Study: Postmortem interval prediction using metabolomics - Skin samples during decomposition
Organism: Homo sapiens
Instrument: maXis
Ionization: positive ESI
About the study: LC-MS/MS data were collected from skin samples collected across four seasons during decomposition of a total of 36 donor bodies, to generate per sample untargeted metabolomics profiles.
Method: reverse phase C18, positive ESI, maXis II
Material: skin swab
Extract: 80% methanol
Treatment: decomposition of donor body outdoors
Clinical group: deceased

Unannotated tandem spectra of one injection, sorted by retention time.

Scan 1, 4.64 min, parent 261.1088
msms = {83.0935: 5, 99.0228: 6, 161.1343: 5, 170.1129: 4, 184.1796: 3, 208.0897: 5, 225.1679: 4, 261.1053: 100}

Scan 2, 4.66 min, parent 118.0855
msms = {92.1517: 5, 118.0886: 100}

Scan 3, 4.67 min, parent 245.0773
msms = {108.0922: 58, 203.0718: 47, 226.1855: 100}

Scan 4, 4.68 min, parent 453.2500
msms = {95.0555: 36, 97.0612: 47, 104.1081: 32, 109.0699: 53, 137.0934: 33, 149.0617: 44, 156.0995: 28, 161.0947: 39, 163.0681: 58, 163.1065: 35, 167.0998: 39, 183.0726: 31, 213.1195: 29, 217.0738: 34, 217.1963: 29, 227.1222: 46, 229.1883: 29, 233.0720: 100, 234.0808: 30, 245.1254: 38, 249.1432: 28, 252.1676: 31, 268.1145: 44, 277.1746: 50, 287.1642: 35, 337.1716: 51, 355.2150: 43, 392.2116: 38, 400.2230: 65, 401.2097: 28, 434.2539: 34, 434.2951: 56, 451.1535: 31, 451.2279: 90, 451.2603: 70, 451.3158: 31}

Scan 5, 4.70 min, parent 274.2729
msms = {101.0636: 57, 102.0754: 51, 102.0948: 72, 105.0296: 100, 197.1465: 45, 215.0218: 39, 220.1251: 35, 257.1500: 47}

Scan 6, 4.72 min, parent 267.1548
msms = {97.0665: 54, 99.0351: 67, 121.0863: 67, 135.1200: 96, 154.0938: 32, 167.1071: 46, 169.0856: 57, 223.0498: 57, 223.1240: 72, 227.0564: 60, 233.1842: 58, 249.1481: 100, 250.9144: 16, 251.0166: 45, 251.2039: 58, 261.0582: 87}

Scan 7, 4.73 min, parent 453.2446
msms = {97.0664: 4, 107.0898: 3, 109.0697: 3, 135.0503: 4, 163.1107: 6, 180.0646: 5, 181.0813: 4, 183.1116: 4, 189.0957: 3, 189.1298: 4, 193.0519: 5, 194.1126: 3, 195.1332: 3, 205.0777: 4, 227.1174: 3, 229.1298: 4, 231.1037: 4, 233.0340: 4, 233.0687: 3, 234.0393: 5, 234.0747: 3, 265.1272: 4, 269.1001: 3, 269.1374: 3, 271.1361: 4, 307.1720: 3, 337.0764: 3, 346.2775: 3, 351.0496: 4, 351.1954: 3, 399.1430: 4, 410.2129: 3, 435.2693: 3, 451.2265: 6, 451.2580: 10, 453.2428: 100}

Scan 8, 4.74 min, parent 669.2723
msms = {85.9897: 11, 143.0706: 15, 163.0744: 14, 169.0986: 15, 176.2263: 13, 197.1261: 17, 227.1369: 27, 269.0865: 11, 270.1180: 11, 279.1287: 17, 315.0467: 13, 319.1295: 15, 329.0873: 18, 337.1032: 21, 337.1995: 13, 351.1091: 12, 353.1055: 24, 356.1901: 13, 359.1393: 11, 365.1275: 17, 367.1186: 13, 371.2251: 11, 432.2354: 11, 469.2055: 13, 489.3681: 12, 495.3134: 11, 511.2246: 13, 595.3893: 15, 609.2527: 32, 627.1284: 13, 667.1791: 11, 667.2487: 19, 667.2864: 17, 667.3373: 34, 667.3965: 11, 669.2740: 100}

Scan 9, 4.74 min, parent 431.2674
msms = {95.0851: 14, 97.0671: 18, 123.0847: 11, 134.0623: 10, 135.0419: 14, 141.1178: 15, 160.9853: 12, 165.0583: 10, 165.1223: 13, 181.0591: 14, 187.0122: 9, 187.1338: 37, 188.1360: 14, 207.0922: 13, 213.1681: 15, 227.1289: 100, 243.1543: 35, 244.1675: 15, 245.1322: 60, 246.1369: 24, 262.9940: 16, 271.1404: 15, 294.0760: 11, 315.1928: 11, 335.2227: 15, 336.2237: 9, 397.2296: 9, 399.0510: 10, 411.2405: 15, 413.2005: 28, 413.2510: 87, 414.1688: 10, 415.2294: 19, 416.1041: 10, 429.2283: 10, 429.2773: 12}

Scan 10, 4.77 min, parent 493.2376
msms = {147.1165: 22, 160.0909: 21, 167.0408: 24, 177.0645: 29, 179.1384: 23, 206.1532: 25, 209.1584: 24, 221.1115: 25, 231.1265: 27, 233.0536: 24, 245.1226: 26, 245.1505: 22, 247.1561: 31, 259.1324: 23, 265.1305: 25, 267.2085: 26, 272.8737: 29, 273.1578: 37, 277.1790: 24, 336.2035: 21, 337.0849: 23, 337.1207: 36, 338.1427: 27, 351.1621: 21, 353.1672: 26, 353.2480: 24, 383.1574: 38, 388.1977: 27, 395.1710: 35, 459.2487: 29, 473.2435: 22, 474.3377: 23, 490.2409: 31, 491.2847: 29, 491.3415: 51, 493.2433: 100}

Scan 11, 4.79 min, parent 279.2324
msms = {81.0753: 90, 93.0607: 35, 99.0840: 56, 137.1212: 89, 153.0894: 83, 161.1262: 71, 165.1174: 62, 167.0950: 71, 181.1246: 53, 185.1349: 47, 195.1447: 47, 211.1712: 96, 218.0790: 53, 230.9651: 53, 233.0924: 44, 234.1350: 47, 235.1276: 64, 262.2219: 100, 263.2397: 74}

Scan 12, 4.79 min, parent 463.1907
msms = {95.0683: 8, 125.0632: 8, 163.0361: 13, 185.0938: 15, 193.1588: 11, 205.0892: 9, 217.1284: 14, 225.1110: 8, 242.1487: 8, 263.1188: 8, 267.1677: 8, 269.0885: 12, 274.1405: 8, 276.8467: 8, 291.2003: 8, 295.2082: 10, 307.1403: 8, 338.0852: 11, 347.1135: 12, 351.1224: 13, 373.2472: 8, 384.2313: 8, 389.2161: 11, 400.2071: 8, 411.2075: 11, 425.2631: 18, 443.1766: 9, 443.2577: 18, 445.2045: 13, 447.2753: 9, 461.1805: 9, 461.2139: 20, 461.2642: 9, 461.3001: 8, 461.3389: 11, 463.1931: 100}

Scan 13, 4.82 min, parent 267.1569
msms = {85.0988: 41, 95.0804: 24, 109.0865: 24, 155.0500: 29, 167.1445: 51, 178.9911: 32, 205.1923: 33, 221.0214: 32, 236.9993: 28, 238.1280: 17, 249.1463: 41, 251.1506: 34, 267.1585: 100}

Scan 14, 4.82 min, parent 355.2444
msms = {99.0437: 4, 123.1154: 9, 162.0621: 9, 165.0638: 15, 167.0981: 17, 187.0208: 11, 191.0817: 12, 215.1291: 8, 222.0439: 9, 275.1955: 13, 282.1674: 10, 295.2303: 4, 301.1742: 8, 311.0502: 6, 315.1023: 15, 337.1866: 9, 339.2206: 12, 353.1655: 25, 353.2250: 12, 355.2451: 100}

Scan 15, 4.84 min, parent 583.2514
msms = {143.1066: 4, 165.0926: 4, 181.1554: 4, 227.1373: 12, 233.0658: 5, 233.0845: 4, 237.1189: 4, 239.1257: 8, 245.1076: 4, 267.1585: 8, 268.1642: 6, 269.0913: 3, 269.1370: 13, 297.1497: 4, 309.1214: 3, 317.2019: 3, 321.1305: 4, 336.2073: 4, 337.0207: 4, 337.1063: 100, 337.2058: 5, 337.2436: 5, 338.1080: 26, 339.1052: 5, 339.1644: 4, 343.1758: 4, 349.1711: 3, 396.1711: 4, 397.1693: 4, 467.2326: 4, 480.1329: 4, 521.2656: 4, 545.2806: 3, 581.2314: 4, 581.2986: 8, 583.2502: 6}

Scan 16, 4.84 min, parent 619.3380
msms = {97.0664: 81, 157.1031: 62, 170.0756: 58, 175.1026: 55, 185.0922: 51, 192.0948: 66, 197.1404: 51, 207.1238: 47, 223.0612: 51, 225.1193: 82, 227.0880: 65, 227.1117: 46, 245.1353: 67, 251.1278: 58, 260.1608: 46, 279.2246: 47, 290.1993: 64, 291.1620: 54, 302.2323: 58, 307.1937: 100, 308.2538: 74, 337.0700: 63, 337.1104: 83, 340.2234: 49, 374.1803: 50, 390.0866: 53, 415.2204: 59, 416.2491: 70, 438.3084: 47, 449.2041: 57, 477.3022: 46, 555.3126: 58, 556.2654: 48, 570.6826: 59, 604.2972: 55, 619.3339: 54}

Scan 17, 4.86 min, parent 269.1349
msms = {85.0691: 8, 93.0741: 10, 135.0770: 10, 141.1375: 12, 203.0340: 6, 216.0329: 13, 223.1618: 5, 225.1372: 10, 227.1455: 6, 233.1857: 2, 247.0807: 8, 250.1082: 10, 251.0973: 8, 251.1227: 13, 251.1664: 11, 251.1975: 19, 269.1315: 100}

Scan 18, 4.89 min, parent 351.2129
msms = {107.0650: 30, 141.8714: 14, 145.0904: 33, 163.0666: 14, 173.1033: 34, 175.0815: 36, 181.2021: 35, 188.1020: 22, 223.1351: 27, 227.1957: 25, 229.1453: 39, 234.1309: 10, 272.2267: 30, 279.1954: 33, 279.2454: 20, 280.2361: 47, 283.1322: 15, 297.1940: 20, 297.2299: 40, 298.2452: 25, 299.2483: 30, 313.0542: 22, 327.1582: 22, 333.1751: 27, 333.2099: 19, 333.2764: 7, 335.1852: 21, 349.1922: 100}

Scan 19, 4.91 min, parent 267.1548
msms = {81.0689: 32, 83.0589: 12, 111.0776: 39, 152.0513: 33, 161.1276: 17, 163.0709: 37, 183.1094: 10, 228.0388: 28, 238.1604: 24, 239.1497: 29, 249.1467: 61, 249.1759: 100, 250.1423: 26, 251.1326: 48, 251.1917: 89}

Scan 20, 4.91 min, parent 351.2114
msms = {85.1052: 13, 97.1034: 2, 99.0812: 7, 114.0081: 3, 141.1237: 7, 155.1039: 5, 171.1027: 6, 180.9895: 6, 181.0549: 6, 181.1141: 7, 196.1776: 9, 207.1225: 7, 209.1216: 7, 227.1982: 11, 235.1192: 3, 252.1738: 5, 265.1706: 5, 271.1693: 5, 272.2238: 6, 281.1545: 5, 297.2431: 5, 315.2098: 9, 315.2423: 5, 329.1289: 3, 333.2030: 3, 333.2419: 7, 334.1576: 7, 334.3164: 7, 335.1857: 6, 341.2394: 6, 349.2054: 20, 351.2080: 100}

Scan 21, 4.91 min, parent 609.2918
msms = {141.0997: 10, 141.1253: 9, 169.1170: 19, 171.1014: 11, 195.1221: 11, 199.1438: 11, 217.0837: 9, 233.1057: 10, 246.1296: 15, 267.1638: 11, 275.1235: 10, 279.2297: 26, 280.2386: 10, 315.2299: 15, 332.1627: 9, 337.0598: 12, 337.1017: 24, 359.2281: 9, 367.2025: 10, 368.1691: 10, 369.2146: 9, 371.1984: 10, 377.2063: 12, 381.1633: 17, 387.2207: 10, 399.0908: 11, 399.1438: 9, 407.2408: 10, 422.1805: 11, 435.1818: 10, 455.2306: 12, 571.2734: 9, 591.3297: 9, 593.3089: 14, 607.3147: 23, 609.2836: 100}

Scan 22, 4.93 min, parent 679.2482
msms = {105.0688: 2, 184.0975: 2, 187.0866: 2, 194.0737: 2, 203.1390: 2, 226.1408: 2, 249.1578: 2, 271.0427: 2, 309.1077: 2, 311.2191: 3, 313.1056: 2, 315.1243: 2, 334.1927: 2, 335.0750: 3, 335.2050: 2, 337.1027: 34, 337.2138: 2, 338.0326: 2, 338.1019: 5, 339.1139: 4, 339.2075: 2, 349.1815: 2, 363.1908: 3, 365.1342: 100, 366.0832: 4, 366.1371: 33, 367.1235: 3, 369.2787: 2, 385.1841: 2, 386.1812: 2, 392.1867: 2, 398.2181: 2, 452.2974: 2, 519.2533: 2, 643.3552: 2, 676.3321: 2}

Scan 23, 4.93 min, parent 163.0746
msms = {105.0317: 31, 106.8898: 4, 163.0725: 100}

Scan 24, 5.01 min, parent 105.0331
msms = {104.9892: 11, 105.0309: 100, 105.0707: 11, 105.1386: 4}

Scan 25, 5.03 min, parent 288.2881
msms = {126.1027: 89, 135.1178: 98, 143.0555: 28, 206.2076: 87, 215.1405: 89, 225.2145: 90, 233.1861: 100, 235.2148: 66, 251.2077: 84, 269.1741: 56, 270.1509: 90, 270.2726: 82}

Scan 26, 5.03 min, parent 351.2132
msms = {83.0934: 13, 107.0882: 20, 119.0872: 14, 151.0958: 17, 167.0726: 11, 195.0946: 28, 237.0749: 17, 245.0606: 17, 246.1053: 12, 272.1940: 9, 273.1778: 13, 291.1692: 17, 297.2362: 11, 317.2183: 15, 320.9971: 18, 331.1039: 14, 333.1543: 21, 333.1979: 11, 333.2934: 21, 334.2876: 21, 349.1979: 43, 351.2106: 100}

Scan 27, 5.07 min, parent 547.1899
msms = {141.0964: 7, 153.0861: 4, 159.0756: 5, 167.1020: 5, 171.0901: 4, 174.1358: 4, 189.0988: 6, 211.1765: 5, 233.0804: 20, 235.0913: 4, 245.1376: 5, 273.8727: 5, 305.0918: 4, 307.1225: 4, 307.1864: 4, 325.7745: 4, 333.2382: 4, 337.0222: 4, 337.1020: 100, 337.2332: 7, 338.1055: 24, 339.1192: 6, 343.0419: 5, 345.1602: 4, 361.1584: 4, 370.2377: 4, 381.1886: 4, 441.2190: 6, 491.3261: 4, 493.3452: 4, 503.3244: 5, 527.2458: 5, 527.3352: 6, 527.4102: 4, 545.3182: 4, 545.3587: 7}

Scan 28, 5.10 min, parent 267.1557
msms = {95.0909: 13, 99.0833: 14, 121.0004: 16, 139.0956: 17, 161.1272: 16, 189.1624: 5, 213.1082: 9, 231.1438: 14, 247.2710: 6, 249.1063: 13, 249.1557: 18, 265.0575: 10, 265.1154: 15, 265.1462: 20, 267.1548: 100}

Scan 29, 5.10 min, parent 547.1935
msms = {143.1092: 9, 158.0586: 7, 160.9937: 7, 173.1165: 7, 185.1095: 7, 199.0991: 8, 199.1290: 7, 233.0819: 31, 234.0723: 13, 243.1145: 7, 245.1340: 10, 263.1059: 11, 267.1133: 6, 284.1552: 10, 286.1104: 7, 290.1010: 8, 293.1639: 9, 295.1517: 6, 313.1350: 8, 323.1342: 8, 329.2387: 7, 337.0405: 8, 337.0997: 100, 338.1025: 43, 339.0863: 6, 347.1499: 10, 361.2070: 8, 365.0776: 6, 379.2245: 7, 401.2982: 6, 510.2972: 7, 510.3519: 7, 519.8702: 7, 527.2852: 7, 528.2623: 6, 545.3118: 14}

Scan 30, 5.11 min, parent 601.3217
msms = {95.0883: 25, 125.0916: 23, 135.0768: 29, 184.0995: 32, 187.1356: 32, 201.1371: 23, 225.1436: 24, 227.1307: 67, 231.1246: 22, 233.0929: 23, 245.1372: 47, 259.1707: 26, 261.0892: 37, 269.0419: 40, 291.1512: 26, 305.1888: 30, 324.1779: 23, 353.2102: 22, 365.1385: 78, 373.1621: 23, 395.1971: 34, 397.2253: 83, 399.2109: 34, 413.1430: 28, 413.2123: 100, 415.2296: 43, 429.3212: 23, 461.2309: 24, 565.2709: 25, 581.3605: 28, 583.2746: 63, 583.3220: 69, 597.3260: 36, 598.3375: 87, 599.3000: 41, 599.3516: 23}

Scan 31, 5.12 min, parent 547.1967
msms = {97.0678: 6, 161.0809: 6, 177.1085: 8, 199.1214: 5, 209.0524: 4, 227.1364: 6, 233.0791: 27, 234.0381: 6, 237.0914: 4, 239.0349: 5, 246.1155: 4, 247.0851: 4, 251.1342: 6, 277.1918: 5, 283.1732: 4, 324.1516: 4, 327.1219: 4, 335.2113: 8, 337.0467: 4, 337.1028: 100, 338.0459: 5, 338.1141: 31, 339.0833: 4, 349.1878: 8, 351.2810: 5, 356.1798: 4, 363.1206: 6, 369.1702: 4, 389.0470: 4, 397.2464: 4, 409.1700: 5, 493.3531: 5, 526.2979: 4, 532.2894: 6, 544.2854: 4, 545.3496: 6}

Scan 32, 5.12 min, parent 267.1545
msms = {181.1645: 18, 239.1995: 11, 248.1804: 19, 249.0872: 28, 253.1530: 25, 267.1529: 100}

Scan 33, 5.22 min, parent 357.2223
msms = {96.0867: 19, 97.1057: 19, 99.0456: 23, 105.0301: 36, 109.0700: 19, 109.0937: 16, 125.0903: 18, 129.0550: 21, 163.0421: 18, 163.0772: 81, 179.0668: 42, 179.1428: 21, 190.9202: 23, 208.1264: 28, 213.1002: 21, 225.1242: 25, 228.1332: 21, 240.1226: 18, 241.1562: 19, 241.1740: 19, 263.0789: 19, 277.1949: 21, 279.2134: 18, 293.2018: 17, 295.1091: 23, 297.1428: 29, 310.1937: 23, 322.2362: 19, 323.2134: 17, 325.1839: 20, 338.2311: 20, 340.1592: 22, 341.2333: 17, 355.1696: 28, 355.2862: 35, 357.2208: 100}

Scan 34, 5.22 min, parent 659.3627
msms = {97.0682: 27, 160.9858: 29, 163.0418: 26, 185.0927: 29, 185.1405: 39, 189.1127: 47, 204.1375: 27, 213.1067: 26, 224.9898: 26, 227.0535: 39, 227.1245: 100, 228.1195: 32, 243.0314: 41, 265.0671: 27, 337.1115: 53, 338.1057: 50, 345.1516: 41, 345.1752: 48, 347.1862: 41, 365.1096: 64, 366.1585: 29, 371.2033: 30, 397.2186: 67, 401.2085: 27, 457.2204: 31, 469.1476: 37, 471.2487: 52, 475.1653: 32, 496.3848: 29, 585.3369: 45, 641.3291: 33, 641.3642: 29, 642.3448: 26, 643.3619: 28, 657.2567: 87, 659.3555: 32}

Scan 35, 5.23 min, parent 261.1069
msms = {157.0869: 5, 159.0966: 13, 180.9017: 10, 184.0972: 7, 207.0766: 10, 227.1646: 13, 245.1106: 5, 261.1052: 100}

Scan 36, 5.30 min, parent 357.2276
msms = {93.0770: 9, 111.0789: 13, 119.0842: 15, 121.0300: 12, 139.1155: 12, 149.0833: 13, 156.1145: 11, 163.0740: 100, 169.0823: 8, 172.1194: 11, 175.0357: 11, 175.0822: 18, 177.0729: 11, 179.0758: 29, 193.0807: 11, 219.1291: 14, 223.1670: 11, 239.0478: 13, 261.2077: 9, 269.1367: 10, 285.2471: 13, 297.2336: 9, 303.1177: 12, 305.2043: 9, 313.1388: 12, 317.0569: 16, 319.0858: 10, 323.2085: 9, 337.2261: 12, 339.1957: 9, 345.1786: 17, 355.0650: 8, 355.1602: 11, 355.2379: 13, 355.2998: 25, 357.2248: 93}

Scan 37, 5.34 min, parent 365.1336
msms = {99.0455: 1, 99.0807: 2, 105.0361: 2, 109.9974: 1, 149.0515: 1, 163.1072: 1, 184.0759: 1, 187.0864: 1, 189.1586: 1, 190.1103: 1, 193.1147: 1, 197.1898: 1, 205.1241: 1, 209.0823: 1, 223.1001: 1, 225.1345: 1, 243.1030: 2, 249.1221: 1, 249.1487: 2, 250.1546: 2, 251.0824: 1, 261.0403: 1, 265.0304: 1, 277.0742: 1, 306.1576: 1, 329.2292: 2, 339.2049: 1, 345.2648: 2, 346.2319: 1, 347.2362: 1, 351.1617: 1, 363.1111: 1, 363.1646: 2, 363.1879: 1, 363.2203: 2, 365.1342: 100}

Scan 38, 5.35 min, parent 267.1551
msms = {109.0721: 97, 189.1159: 51, 191.1684: 14, 195.0810: 32, 237.1540: 74, 249.1224: 63, 251.1273: 83, 251.1889: 80, 265.1263: 100, 265.2156: 52}

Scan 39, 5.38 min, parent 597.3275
msms = {115.0409: 19, 121.1046: 18, 124.0866: 17, 183.1045: 27, 185.1217: 17, 189.1275: 23, 211.0755: 19, 211.0951: 16, 218.1195: 16, 221.0744: 16, 263.1717: 20, 266.1360: 27, 281.1297: 18, 281.1663: 17, 283.1630: 16, 285.1268: 22, 299.1282: 17, 299.1506: 24, 305.1699: 20, 317.1444: 18, 337.1166: 35, 339.1374: 18, 343.1860: 17, 411.1937: 21, 415.2134: 18, 421.2383: 20, 435.1906: 16, 438.0343: 22, 444.2505: 16, 498.2637: 17, 577.2709: 18, 581.3381: 22, 595.1956: 22, 595.2793: 41, 595.3096: 52, 597.3305: 100}

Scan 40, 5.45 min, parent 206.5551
msms = {105.0338: 100, 107.0402: 16, 147.9882: 13, 178.9985: 20, 179.0319: 21, 189.1587: 28, 196.9987: 60}
